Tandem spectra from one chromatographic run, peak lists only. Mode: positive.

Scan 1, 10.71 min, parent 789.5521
mass/charge	INTENSITY
207.0831	2.47
233.0619	1.58
261.0621	2.12
279.0731	12.19
280.0765	2.22
297.0862	9.31
298.0893	2.07
353.1495	2.80
617.4053	5.39
618.4084	1.68
674.4571	1.84
677.4207	3.42
729.5298	9.16
730.5307	4.48
731.5367	1.43
786.5875	14.59
787.5935	8.48
789.5520	100.00

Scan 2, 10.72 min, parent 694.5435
mass/charge	INTENSITY
152.0437	1.39
279.2161	1.43
374.2955	15.89
375.2989	3.56
376.3082	1.49
438.2964	33.11
439.2994	8.76
440.2961	2.14
473.4297	1.03
559.5052	1.10
614.5504	0.99
630.5438	27.51
631.5468	11.89
632.5506	2.31
679.5178	0.92
691.5136	0.68
694.5430	100.00

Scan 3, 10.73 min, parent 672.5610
mass/charge	INTENSITY
90.0045	3.96
108.0172	20.30
334.2994	5.86
352.3118	100.00
353.3155	24.85
354.3186	3.72
398.3005	5.58
416.3131	33.40
417.3162	9.53
418.3158	2.66
422.2979	2.06

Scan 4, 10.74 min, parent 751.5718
mass/charge	INTENSITY
133.0746	1.03
165.0317	0.84
438.2972	5.40
439.2971	1.11
469.3003	2.05
495.2431	0.88
597.4566	1.11
630.5463	3.98
631.5446	1.30
667.5223	1.14
685.5534	1.92
694.5435	31.10
695.5479	13.38
696.5499	4.04
697.5627	1.08
748.5508	3.91
749.5349	2.23
751.5713	100.00

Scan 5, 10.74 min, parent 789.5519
mass/charge	INTENSITY
207.0828	2.04
233.0618	2.31
235.0803	1.75
251.0752	1.81
261.0597	1.28
279.0726	14.14
280.0740	1.88
297.0831	6.79
298.0885	1.89
353.1500	1.85
617.4042	3.31
677.4269	4.54
678.4216	1.96
729.5283	10.60
730.5373	4.32
786.5893	11.61
787.5897	6.93
789.5529	100.00

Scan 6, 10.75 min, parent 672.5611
mass/charge	INTENSITY
90.0046	4.38
108.0177	19.56
279.1072	2.69
334.3028	6.27
335.3056	2.49
352.3123	100.00
353.3156	27.71
354.3200	2.82
398.3021	4.93
416.3131	34.25
417.3151	8.16
418.3117	2.58
422.3009	2.82
612.5300	3.08
669.5345	2.46

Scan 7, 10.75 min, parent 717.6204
mass/charge	INTENSITY
90.0037	3.03
108.0175	20.61
334.3011	5.32
352.3122	100.00
353.3166	21.40
398.3025	5.49
416.3126	96.29
417.3165	24.68
418.3134	5.68
715.5491	2.81

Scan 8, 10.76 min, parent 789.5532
mass/charge	INTENSITY
226.9363	1.47
233.0621	5.29
251.0731	2.25
261.0606	2.48
279.0732	23.36
280.0772	2.94
297.0849	14.77
298.0873	3.01
353.1500	2.87
617.4071	4.68
618.4055	2.20
677.4277	4.99
678.4264	2.18
729.5343	7.35
730.5383	4.28
786.5856	12.62
787.5919	8.11
789.5532	100.00

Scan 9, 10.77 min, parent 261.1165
mass/charge	INTENSITY
107.0529	4.89
133.9360	4.75
148.9382	4.55
158.0721	5.22
210.8653	5.09
261.1167	100.00

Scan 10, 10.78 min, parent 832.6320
mass/charge	INTENSITY
184.0513	0.64
197.0568	0.68
237.0947	0.68
341.1458	0.82
341.2001	0.60
404.3452	0.88
494.3060	0.65
513.4205	0.78
630.5464	1.12
631.5586	0.58
663.4949	0.90
694.5421	2.94
695.5458	1.27
696.5446	0.72
829.5978	1.17
829.6799	0.78
830.6221	1.44
832.6310	100.00

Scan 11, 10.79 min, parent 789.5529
mass/charge	INTENSITY
233.0620	4.71
251.0773	5.85
261.0621	3.76
279.0740	30.47
280.0765	2.91
297.0849	26.61
298.0895	5.11
307.1438	2.42
313.2614	3.69
353.1519	3.84
505.2877	2.38
617.4053	4.37
677.4180	3.02
729.5317	10.60
730.5317	4.97
786.5983	12.81
787.5919	7.92
789.5518	100.00

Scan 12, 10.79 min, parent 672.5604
mass/charge	INTENSITY
90.0036	4.04
108.0175	19.01
279.1066	3.48
334.3009	6.39
352.3126	100.00
353.3166	23.69
358.3008	3.41
388.2009	9.01
416.3114	28.12
417.3140	8.80
422.2976	5.29
604.5278	15.94
605.5303	5.49
606.5426	11.99
607.5403	3.48
613.5435	3.46
669.5441	10.59
670.5137	5.87

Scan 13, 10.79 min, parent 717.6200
mass/charge	INTENSITY
90.0040	5.75
108.0171	19.79
123.0130	3.81
323.1853	2.85
334.3047	5.56
352.3122	100.00
353.3165	22.50
354.3216	3.72
398.2985	9.05
416.3139	99.46
417.3156	39.53
418.3177	6.05
419.3195	4.61
438.2960	5.26
656.5529	3.68
714.5364	2.60
714.5812	2.83
715.5855	5.33

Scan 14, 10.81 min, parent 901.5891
mass/charge	INTENSITY
531.2363	10.58
532.2424	3.70
559.2336	7.78
560.2337	3.51
563.2639	11.54
564.2684	4.36
590.2532	3.53
591.2592	100.00
592.2637	39.11
593.2661	8.26
622.2772	8.46
623.2855	31.71
624.2916	11.67
625.2906	2.11
869.5608	17.43
870.5627	11.05
871.5690	3.81
901.5894	33.59

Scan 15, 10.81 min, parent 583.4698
mass/charge	INTENSITY
264.2544	10.53
266.2695	7.99
282.2669	15.14
284.2835	9.65
300.2773	10.99
318.2904	5.63
325.2057	4.31
327.2188	31.35
328.2222	9.00
546.5203	11.49
547.5263	6.71
548.5388	4.56
564.5323	23.13
565.5338	8.61
566.5466	15.37
567.5519	8.66
581.4508	16.15
583.4682	100.00

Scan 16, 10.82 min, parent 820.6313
mass/charge	INTENSITY
104.0765	0.60
753.5487	4.47
754.5560	2.18
817.5998	0.92
818.5974	0.70
820.6310	100.00

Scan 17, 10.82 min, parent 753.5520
mass/charge	INTENSITY
239.2224	1.97
313.2633	1.59
339.1898	0.83
349.1879	0.92
496.3116	1.04
497.3066	20.96
498.3101	6.99
499.3102	1.36
557.4169	1.05
587.4590	0.98
625.4845	0.89
687.5513	0.86
689.5150	0.95
690.5773	1.04
694.5399	0.88
750.5811	1.38
751.5778	6.14
753.5510	100.00

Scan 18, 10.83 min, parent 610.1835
mass/charge	INTENSITY
73.0106	8.15
147.0405	9.93
149.0204	13.64
167.0326	13.12
221.0664	20.65
239.0786	37.06
240.0793	9.32
266.9843	13.16
281.0386	16.43
284.9960	37.26
285.9974	8.57
299.0500	35.42
355.0604	100.00
356.0618	31.91
357.0589	19.60
400.9774	12.61
415.0283	11.80
418.9884	13.81

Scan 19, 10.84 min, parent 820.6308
mass/charge	INTENSITY
313.2625	0.67
753.5512	2.21
754.5596	0.71
817.6011	0.89
818.6130	0.75
820.6315	100.00

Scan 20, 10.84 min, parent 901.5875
mass/charge	INTENSITY
531.2361	9.95
559.2314	12.49
563.2645	8.12
591.2599	100.00
592.2635	46.12
593.2651	9.83
607.2567	13.95
608.2567	7.07
609.2530	15.69
610.2578	7.01
622.2759	7.40
623.2866	35.30
624.2777	7.54
625.2676	15.17
627.2474	7.92
629.2282	6.20
869.5599	13.01
901.5878	27.08

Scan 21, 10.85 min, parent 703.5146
mass/charge	INTENSITY
286.1317	1.28
304.1472	0.60
322.1564	1.55
350.1496	0.58
433.2669	0.52
434.2856	0.67
435.2855	0.64
461.2434	0.67
462.2814	0.96
479.2560	3.79
480.2621	0.98
591.3875	16.43
592.3902	4.83
593.3991	1.17
700.5596	1.11
701.4346	0.55
701.5502	1.79
703.5135	100.00

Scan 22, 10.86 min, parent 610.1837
mass/charge	INTENSITY
73.0104	10.78
149.0197	15.84
167.0322	12.12
221.0666	23.03
239.0786	38.33
240.0795	8.32
266.9853	13.34
281.0377	14.93
284.9966	35.79
285.9972	8.56
299.0493	36.08
300.0506	11.20
355.0605	100.00
356.0617	36.33
357.0585	20.58
400.9778	9.56
415.0294	9.05
418.9897	12.19

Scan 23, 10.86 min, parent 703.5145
mass/charge	INTENSITY
286.1314	0.55
304.1413	0.67
322.1506	0.74
350.1487	0.62
434.2863	0.61
461.2520	0.55
479.2568	3.05
480.2618	1.05
591.3854	13.04
592.3880	4.97
593.3919	1.21
700.5618	0.59
701.3798	0.53
701.5616	1.28
703.5135	100.00

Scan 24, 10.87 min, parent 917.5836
mass/charge	INTENSITY
551.2638	100.00
552.2689	62.60
553.2714	16.33
554.2709	2.39
579.2634	5.08
580.2642	2.47
607.2532	6.94
608.2557	3.25
638.2729	5.69
639.2803	48.19
640.2849	20.24
641.2861	5.44
830.5745	12.08
831.5765	5.94
832.5819	2.31
885.5598	4.51
886.5663	3.21
917.5833	66.11

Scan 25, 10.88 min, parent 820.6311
mass/charge	INTENSITY
197.0588	1.89
253.0984	0.92
279.1781	0.84
313.2686	1.98
339.2822	1.00
453.2214	0.91
586.5187	4.57
587.5245	2.31
687.5513	1.10
687.6002	1.05
753.5391	1.39
757.5820	1.17
759.4883	0.97
816.5838	0.81
817.6132	2.56
817.8881	0.83
818.5670	1.72
820.6313	100.00

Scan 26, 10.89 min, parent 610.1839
mass/charge	INTENSITY
73.0106	9.23
147.0402	8.94
149.0200	20.39
167.0326	15.21
221.0670	22.07
239.0790	38.53
266.9847	15.69
281.0377	15.16
284.9965	39.23
285.9976	9.09
299.0494	41.94
300.0501	12.04
355.0607	100.00
356.0615	32.89
357.0591	21.04
400.9773	11.15
415.0305	10.22
418.9897	15.10

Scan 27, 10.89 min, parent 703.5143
mass/charge	INTENSITY
286.1317	0.89
322.1543	0.57
350.1501	0.54
367.1270	0.56
479.2603	4.27
480.2620	1.20
495.2631	0.59
591.3869	16.10
592.3887	5.18
593.3911	0.81
594.4037	0.63
607.3876	0.52
635.4593	0.51
647.4561	0.51
701.5662	2.27
703.5128	100.00

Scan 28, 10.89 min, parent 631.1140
mass/charge	INTENSITY
123.0136	13.46
137.0296	7.35
145.0776	10.78
169.0623	6.67
181.0590	9.27
209.0596	7.90
351.1894	6.94
373.2281	9.75
376.2502	9.69
562.5179	17.58
563.4443	6.73
627.5427	7.76
628.4960	22.60
628.5287	23.14
629.3137	13.26
629.3870	7.56
629.4875	38.40
631.1131	100.00

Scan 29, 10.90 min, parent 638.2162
mass/charge	INTENSITY
84.9938	10.11
109.0735	9.19
123.0141	20.55
137.0274	11.19
177.1385	10.02
181.0658	9.77
283.2514	29.33
311.2849	19.72
351.1760	13.95
353.1986	22.64
355.2124	27.73
365.1899	11.78
635.2923	14.70
635.3557	12.45
635.4646	100.00
635.5238	30.98
636.4659	43.27
636.5162	37.44

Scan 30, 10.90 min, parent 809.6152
mass/charge	INTENSITY
158.9358	0.59
527.3521	0.87
553.3325	1.07
806.6072	1.04
807.6082	0.77
809.6151	100.00

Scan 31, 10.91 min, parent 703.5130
mass/charge	INTENSITY
197.0588	0.74
226.9355	0.70
286.1285	0.87
367.1332	0.81
383.2047	0.62
447.2433	0.63
461.2481	0.92
479.2570	4.28
480.2573	0.78
495.2627	0.64
591.3856	15.47
592.3923	6.65
593.3849	1.46
607.3940	0.73
700.5603	1.17
701.3634	0.53
701.5670	3.72
703.5138	100.00

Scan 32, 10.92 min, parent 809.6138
mass/charge	INTENSITY
179.0823	0.81
197.0566	0.58
527.3528	1.22
528.3569	0.87
553.3337	0.67
806.6040	1.32
807.5211	0.52
807.6104	1.40
809.6145	100.00

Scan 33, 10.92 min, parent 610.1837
mass/charge	INTENSITY
73.0110	9.85
149.0218	7.93
167.0313	12.14
221.0666	20.03
239.0792	36.55
266.9845	9.20
281.0386	15.43
284.9955	30.66
299.0498	38.94
300.0497	8.99
329.2369	18.71
355.0604	100.00
356.0624	31.08
357.0587	15.66
400.9768	11.49
415.0266	9.48
607.4585	8.95
608.6667	9.09

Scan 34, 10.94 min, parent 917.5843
mass/charge	INTENSITY
503.2408	8.87
521.2480	6.93
552.2704	12.12
565.2467	11.91
579.2587	32.54
580.2642	20.81
606.2455	12.95
607.2543	28.93
608.2584	10.05
638.2711	5.36
639.2827	68.90
640.2843	31.05
641.2841	5.98
799.5572	8.23
885.5555	46.85
886.5581	27.95
887.5620	9.65
917.5818	100.00

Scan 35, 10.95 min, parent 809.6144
mass/charge	INTENSITY
179.0424	1.93
181.0577	1.67
193.0612	2.90
219.1186	1.73
235.1177	1.67
279.1127	1.76
307.1356	2.92
307.1775	2.13
553.3175	2.09
554.3458	1.67
709.2341	1.63
739.5818	2.59
740.5900	2.11
753.5793	2.42
806.6009	4.57
807.4262	2.00
807.5938	5.16
809.6131	100.00

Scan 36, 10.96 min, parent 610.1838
mass/charge	INTENSITY
167.0319	13.64
221.0677	19.48
239.0779	33.33
266.9818	24.80
281.0379	15.84
283.2458	19.48
284.9960	25.63
285.9995	12.11
299.0476	36.91
355.0606	100.00
356.0621	38.55
357.0602	15.38
415.0319	13.95
607.3167	14.48
607.4663	25.07
608.3331	12.32
608.4943	20.80
608.6728	24.90

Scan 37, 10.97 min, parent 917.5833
mass/charge	INTENSITY
503.2421	7.46
521.2512	6.56
552.2709	11.47
565.2424	11.65
579.2587	38.21
580.2635	20.12
581.2670	4.97
606.2477	8.68
607.2540	29.64
608.2568	10.17
639.2816	71.19
640.2845	28.96
641.2880	6.17
799.5547	8.37
885.5559	46.14
886.5599	28.15
887.5630	8.70
917.5837	100.00

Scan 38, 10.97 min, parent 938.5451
mass/charge	INTENSITY
525.2112	4.03
555.1864	14.21
556.1899	6.12
557.1870	3.41
601.2289	100.00
602.2312	52.64
603.2311	23.69
604.2320	6.48
628.2159	10.27
629.2245	18.40
630.2253	8.72
660.2432	16.59
661.2457	10.21
662.2468	5.11
879.5312	11.76
880.5347	8.18
881.5344	4.58
938.5446	10.21

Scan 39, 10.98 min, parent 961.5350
mass/charge	INTENSITY
547.1915	4.23
563.1891	2.86
579.2213	46.31
580.2233	26.49
581.2215	8.75
623.2123	100.00
624.2137	51.61
625.2125	22.42
626.2133	6.69
651.2065	65.58
652.2093	32.76
653.2095	16.86
654.2167	3.57
682.2249	75.49
683.2286	42.87
684.2263	23.96
685.2253	6.83
961.5340	13.15

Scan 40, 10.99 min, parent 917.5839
mass/charge	INTENSITY
503.2416	11.15
521.2524	7.87
552.2721	16.05
565.2433	17.49
579.2590	52.54
580.2643	26.73
581.2686	6.98
606.2469	8.70
607.2540	30.59
608.2593	10.54
639.2818	85.11
640.2856	34.79
641.2869	7.57
799.5574	8.35
885.5565	39.50
886.5602	23.66
887.5632	7.82
917.5831	100.00

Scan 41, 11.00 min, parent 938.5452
mass/charge	INTENSITY
525.2119	3.00
555.1866	9.88
556.1898	5.24
601.2291	100.00
602.2312	49.98
603.2300	22.62
604.2327	5.84
628.2169	6.81
629.2271	17.37
630.2291	8.00
631.2224	2.90
660.2424	17.52
661.2477	10.97
662.2474	6.05
879.5327	9.06
880.5385	6.27
881.5315	3.33
938.5439	7.66

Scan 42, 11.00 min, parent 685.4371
mass/charge	INTENSITY
685.4368	100.00

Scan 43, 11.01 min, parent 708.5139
mass/charge	INTENSITY
383.1346	2.64
439.1984	12.66
440.2011	3.94
495.2627	82.47
496.2678	24.15
497.2685	3.83
551.3271	100.00
552.3305	36.40
553.3333	5.89
607.3903	95.61
608.3933	43.26
609.3947	9.36
639.4987	2.25
663.4537	83.11
664.4572	38.92
665.4618	9.53
708.5184	2.40

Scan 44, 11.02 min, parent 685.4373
mass/charge	INTENSITY
685.4374	100.00

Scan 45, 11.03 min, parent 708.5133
mass/charge	INTENSITY
439.1977	13.42
440.2020	4.01
495.2632	80.32
496.2663	26.22
497.2697	3.93
551.3275	100.00
552.3314	37.16
553.3339	6.53
607.3907	96.04
608.3945	41.92
609.3979	8.38
663.4547	73.24
664.4579	34.79
665.4617	8.03
708.5149	2.36

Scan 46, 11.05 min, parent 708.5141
mass/charge	INTENSITY
383.1339	2.24
439.1990	14.59
440.2032	3.56
495.2632	85.99
496.2662	26.90
497.2704	4.38
551.3273	100.00
552.3309	40.21
553.3340	6.58
607.3911	93.07
608.3952	38.65
609.3981	8.41
663.4551	69.53
664.4581	33.81
665.4630	6.70
708.5129	2.00

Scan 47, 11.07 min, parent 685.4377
mass/charge	INTENSITY
685.4372	100.00

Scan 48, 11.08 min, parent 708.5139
mass/charge	INTENSITY
383.1308	2.39
439.1996	19.81
440.2049	4.57
495.2625	95.51
496.2655	31.25
497.2688	4.76
551.3268	100.00
552.3320	39.16
553.3310	6.74
607.3915	95.31
608.3925	36.60
609.3977	7.79
637.4819	9.01
638.4855	5.95
639.4967	2.68
663.4542	76.17
664.4593	33.59
665.4607	8.44

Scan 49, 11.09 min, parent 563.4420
mass/charge	INTENSITY
105.0396	4.54
119.0586	5.33
133.0739	4.53
145.0757	4.27
147.0930	4.24
159.0923	6.43
169.0777	3.50
171.0961	3.86
173.1119	3.79
211.1336	3.19
307.1910	21.51
308.1968	3.88
309.2007	3.72
560.5182	54.83
561.3641	3.88
561.4510	5.37
561.5229	21.66
563.4423	100.00

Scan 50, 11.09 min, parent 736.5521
mass/charge	INTENSITY
74.0610	7.34
416.3101	20.98
417.3126	5.19
418.3113	4.35
454.2947	7.65
480.3092	35.01
481.3154	9.05
597.4764	5.88
600.5276	6.00
669.5446	44.19
670.5500	18.99
671.5541	7.21
672.5572	24.19
673.5572	14.39
674.5617	4.07
733.5344	5.47
733.5657	6.22
736.5532	100.00

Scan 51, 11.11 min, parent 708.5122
mass/charge	INTENSITY
439.2000	12.29
440.1987	4.09
495.2630	84.52
496.2643	26.39
497.2708	5.02
551.3266	100.00
552.3314	35.16
553.3307	4.64
607.3910	80.91
608.3931	39.43
609.3997	8.01
637.4815	4.62
639.4960	7.61
644.5607	3.38
663.4525	67.63
664.4593	33.15
665.4578	7.50
706.5420	4.37

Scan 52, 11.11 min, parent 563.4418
mass/charge	INTENSITY
307.1916	20.81
308.1957	4.05
559.5159	3.64
560.5188	100.00
561.3753	2.49
561.5219	24.63
563.4420	77.05

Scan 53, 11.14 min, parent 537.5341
mass/charge	INTENSITY
281.2821	17.43
282.2661	100.00
283.2695	23.34
284.2732	2.60
299.2943	19.65
300.2985	4.26
537.5353	2.61

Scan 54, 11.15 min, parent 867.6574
mass/charge	INTENSITY
197.0638	1.07
207.0785	1.09
226.9392	1.00
237.0964	1.53
247.1152	0.98
325.1566	1.26
329.1447	1.41
393.1862	1.14
559.5096	1.08
560.5215	2.45
563.4431	1.81
796.6020	1.01
799.5803	2.72
800.5839	1.85
811.4588	1.09
865.4146	1.66
865.6286	1.56
867.6567	100.00

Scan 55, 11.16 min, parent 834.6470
mass/charge	INTENSITY
833.6356	0.60
834.6472	100.00

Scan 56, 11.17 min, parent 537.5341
mass/charge	INTENSITY
251.1139	2.10
281.2808	18.13
282.2660	100.00
283.2700	20.63
284.2741	3.20
299.2942	19.57
300.2955	5.55
537.5325	2.74

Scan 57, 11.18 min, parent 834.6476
mass/charge	INTENSITY
834.6464	100.00

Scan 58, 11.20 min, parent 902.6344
mass/charge	INTENSITY
834.6459	100.00
835.6505	47.80
836.6545	10.52
837.6545	2.24
856.6333	3.16

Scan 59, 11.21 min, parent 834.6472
mass/charge	INTENSITY
834.6472	100.00

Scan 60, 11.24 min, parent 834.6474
mass/charge	INTENSITY
226.9344	0.60
834.6467	100.00

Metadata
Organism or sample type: Lobophytum sp.
Instrument: maXis
Study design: Extracts of soft corals of the genus Lobophytum collected at Sabang Island were profiled by LC-MS/MS for diterpenes (cembranoids) and analysed by molecular networking.
Sample: material: soft coral extract
Title: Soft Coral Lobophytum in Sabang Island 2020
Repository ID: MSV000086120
